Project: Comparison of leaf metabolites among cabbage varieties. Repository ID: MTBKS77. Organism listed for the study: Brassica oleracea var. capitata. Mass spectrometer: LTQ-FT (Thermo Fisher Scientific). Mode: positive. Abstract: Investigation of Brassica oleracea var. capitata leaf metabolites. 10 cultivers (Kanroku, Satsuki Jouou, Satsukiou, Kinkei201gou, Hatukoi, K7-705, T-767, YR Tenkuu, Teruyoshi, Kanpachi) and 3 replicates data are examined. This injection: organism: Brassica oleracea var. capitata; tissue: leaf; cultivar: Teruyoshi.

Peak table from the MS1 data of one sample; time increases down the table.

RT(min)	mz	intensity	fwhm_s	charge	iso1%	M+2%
35.80	142.097	8.2e3	26	-	-	-
35.80	223.524	7.7e3	26	-	-	-
35.80	377.048	7.5e3	14	-	-	-
35.83	249.206	2.2e4	16	-	-	-
35.83	224.185	1.2e4	8	-	-	-
35.83	612.289	1.0e4	41	-	-	-
35.90	726.345	1.0e4	20	-	-	-
35.93	608.267	1.4e4	20	-	-	-
35.93	469.347	1.2e4	16	-	-	-
35.93	1123.750	8.7e3	16	-	-	-
35.93	1218.773	7.3e3	20	-	-	-
36.00	551.351	3.2e4	40	-	-	-
36.00	463.130	8.4e3	24	-	-	-
36.10	308.000	1.8e4	24	-	-	-
36.13	480.157	5.3e3	8	-	-	-
36.17	1132.738	2.1e4	60	-	-	-
36.17	726.345	9.7e3	18	-	-	-
36.20	382.029	2.6e4	24	-	-	-
36.20	315.093	2.0e4	48	-	-	-
36.20	308.000	1.8e4	24	-	-	-
36.20	309.997	1.7e4	33	-	-	-
36.20	267.235	1.1e4	24	-	-	-
36.27	223.531	9.1e3	20	-	-	-
36.27	1120.655	8.2e3	16	-	-	-
36.30	540.621	7.7e3	14	-	-	-
36.33	381.035	3.5e4	35	-	-	-
36.33	382.029	2.3e4	12	-	-	-
36.33	315.093	1.4e4	26	-	-	-
36.33	223.529	7.6e3	22	-	-	-
36.37	376.020	6.1e3	22	-	-	-
36.40	551.853	2.2e4	35	-	-	-
36.40	1124.722	8.6e3	40	-	-	-
36.40	695.463	8.5e3	16	-	-	-
36.40	378.017	5.9e3	29	-	-	-
36.43	266.227	2.5e4	23	-	-	-
36.43	545.943	1.2e4	15	-	-	-
36.46	764.207	3.2e4	10	-	-	-
36.46	280.248	1.3e4	17	-	-	-
36.46	551.331	4.6e3	13	-	-	-
36.49	762.211	4.0e4	10	-	-	-
36.49	790.380	3.7e4	7	-	-	-
36.49	621.353	3.3e4	9	-	-	-
36.49	387.170	1.5e4	12	-	-	-
36.52	249.201	1.5e4	16	-	-	-
36.52	611.265	6.6e3	9	-	-	-
36.55	309.997	1.5e4	7	-	-	-
36.55	762.172	6.9e3	8	-	-	-
36.60	379.029	1.8e4	32	-	-	-
36.63	1126.684	2.6e4	18	-	-	-
36.63	253.076	2.5e4	15	-	-	-
36.63	810.938	2.0e4	38	-	-	-
36.63	540.927	1.5e4	15	-	-	-
36.63	727.347	1.4e4	7	-	-	-
36.66	253.073	2.2e4	10	-	-	-
36.66	223.526	1.8e4	31	-	-	-
36.66	1123.717	1.4e4	17	-	-	-
36.66	377.047	1.1e4	21	-	-	-
36.69	561.817	1.4e4	13	-	-	-
36.71	495.113	3.7e4	10	-	-	-
36.71	253.093	2.9e4	12	-	-	-
36.71	726.327	2.3e4	21	-	-	-
36.74	1124.602	1.7e4	120	-	-	-
36.74	236.179	1.4e4	21	-	-	-
36.77	381.035	2.7e4	13	-	-	-
36.80	382.029	2.7e4	22	-	-	-
36.83	540.604	2.1e4	13	-	-	-
36.85	1495.783	1.9e4	26	-	-	-
36.88	308.000	2.6e4	25	-	-	-
36.88	224.185	1.7e4	10	-	-	-
36.88	315.093	1.7e4	13	-	-	-
36.88	1124.722	9.1e3	15	-	-	-
36.91	810.955	8.2e3	28	-	-	-
36.91	561.819	7.5e3	13	-	-	-
36.91	249.201	6.9e3	15	-	-	-
36.93	381.035	3.5e4	29	-	-	-
36.93	518.333	2.0e4	7	-	-	-
36.96	541.281	3.4e4	161	-	-	-
36.96	380.037	1.7e4	15	-	-	-
37.02	249.206	2.5e4	12	-	-	-
37.02	610.273	1.9e4	17	-	-	-
37.02	554.175	1.1e4	14	-	-	-
37.04	1101.766	9.6e3	14	-	-	-
37.11	612.288	8.8e3	23	-	-	-
37.11	343.266	7.4e3	23	-	-	-
37.14	811.401	3.1e4	49	-	-	-
37.14	382.029	2.8e4	20	-	-	-
37.14	380.037	1.8e4	9	-	-	-
37.17	345.282	7.3e3	23	-	-	-
37.20	476.262	1.8e4	7	-	-	-
37.20	610.305	1.2e4	38	-	-	-
37.20	223.526	1.1e4	11	-	-	-
37.20	378.017	7.0e3	27	-	-	-
37.22	812.417	1.2e4	18	-	-	-
37.22	376.021	7.6e3	22	-	-	-
37.25	308.000	2.1e4	32	-	-	-
37.25	377.046	9.9e3	25	-	-	-
37.28	249.206	2.4e4	38	-	-	-
37.28	223.529	9.7e3	22	-	-	-
37.28	811.440	6.8e3	18	-	-	-
37.31	811.901	1.2e4	24	-	-	-
